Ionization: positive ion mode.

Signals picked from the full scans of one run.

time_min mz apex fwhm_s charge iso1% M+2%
17.75 619.599 3.5e1 7 - - -
17.75 668.604 2.8e1 7 - - -
17.75 443.329 2.7e1 5 - - -
17.75 665.660 2.7e1 4 - - -
17.75 517.430 2.6e1 4 - - -
17.75 558.477 2.5e1 5 - - -
17.75 513.418 1.6e1 3 - - -
17.76 624.648 4.4e1 5 - - -
17.76 700.654 3.0e1 8 - - -
17.76 679.688 2.7e1 5 - - -
17.76 508.472 2.4e1 5 - - -
17.76 544.477 2.0e1 4 - - -
17.76 478.429 1.7e1 4 - - -
17.76 399.320 1.7e1 4 - - -
17.77 631.598 3.2e1 5 - - -
17.77 406.320 3.1e1 6 - - -
17.77 521.462 2.7e1 3 - - -
17.77 158.967 2.1e1 3 - - -
17.77 527.429 1.3e1 3 - - -
17.77 536.519 4.7e1 14 - - -
17.77 581.565 4.1e1 8 - - -
17.78 534.495 3.9e1 6 - - -
17.78 601.542 3.1e1 4 - - -
17.79 533.466 2.9e1 5 - - -
17.79 546.494 2.8e1 5 - - -
17.79 484.383 2.2e1 3 - - -
17.80 625.626 3.8e1 5 - - -
17.82 101.509 4.5e1 2 - - -
17.82 101.010 3.8e1 2 - - -
17.82 114.017 3.7e1 2 - - -
17.83 249.883 4.7e1 2 - - -
17.83 246.872 4.3e1 6 - - -
17.83 594.640 2.9e1 2 - - -
17.84 183.964 4.3e1 3 - - -
17.87 240.891 2.8e1 5 - - -
17.88 425.766 4.1e1 6 - - -
17.88 458.731 2.3e1 3 - - -
17.88 343.814 1.4e1 3 - - -
17.89 133.928 3.9e1 3 - - -
17.89 353.830 3.7e1 6 - - -
17.89 217.860 2.5e1 8 - - -
17.89 314.829 2.2e1 6 - - -
17.89 426.760 2.2e1 5 - - -
17.89 511.697 1.2e1 5 - - -
17.90 174.955 3.7e1 4 - - -
17.91 291.865 1.6e1 3 - - -
17.91 437.781 1.5e1 5 - - -
17.92 110.522 2.7e1 9 - - -
17.92 163.995 1.7e1 7 - - -
17.92 278.877 9.1e0 5 - - -
17.93 163.990 1.9e1 7 - - -
17.93 102.013 1.7e1 13 - - -
17.93 124.949 1.1e1 5 - - -
17.94 294.866 2.5e1 4 - - -
17.94 117.933 3.4e1 7 - - -
17.95 110.520 3.6e1 13 - - -
17.95 199.985 3.3e1 3 - - -
17.95 131.974 2.2e1 5 - - -
17.95 127.970 2.1e1 6 - - -
17.95 127.454 2.1e1 7 - - -
17.96 149.955 4.7e1 9 - - -
17.96 126.964 3.2e1 11 - - -
17.96 109.020 2.6e1 6 - - -
17.96 200.997 2.1e1 5 - - -
17.96 449.794 1.5e1 6 - - -
17.96 488.731 9.1e0 3 - - -
17.97 256.888 3.2e1 3 - - -
17.97 525.711 1.9e1 5 - - -
17.97 376.794 1.0e1 4 - - -
17.98 494.806 3.4e1 5 - - -
17.98 512.805 3.3e1 5 - - -
17.98 125.469 1.2e1 7 - - -
17.99 143.957 4.7e1 5 - - -
17.99 494.816 3.1e1 12 - - -
17.99 184.987 2.4e1 8 - - -
17.99 406.786 2.3e1 6 - - -
17.99 480.724 2.1e1 5 - - -
17.99 180.993 1.8e1 4 - - -
17.99 185.918 1.7e1 7 - - -
17.99 208.422 1.1e1 4 - - -
17.99 436.266 6.3e0 4 - - -
18.00 105.955 6.1e0 5 - - -
18.01 263.865 3.4e1 7 - - -
18.01 158.005 2.4e1 4 - - -
18.01 111.520 1.6e1 9 - - -
18.01 206.432 1.3e1 8 - - -
18.01 375.805 1.3e1 4 - - -
18.02 117.939 3.4e1 13 - - -
18.02 726.552 9.1e0 5 - - -
18.03 480.710 2.7e1 5 1 41 -
18.03 230.885 1.5e1 4 - - -
18.03 595.633 8.1e0 5 - - -
18.03 286.884 7.1e0 4 - - -
18.03 365.792 6.7e0 5 - - -
18.04 285.892 1.8e1 4 - - -
18.04 554.717 1.3e1 2 - - -
18.04 143.042 1.1e1 8 - - -
18.04 111.515 6.1e0 5 - - -
18.05 296.838 1.4e1 3 - - -
18.05 148.468 8.3e0 4 - - -
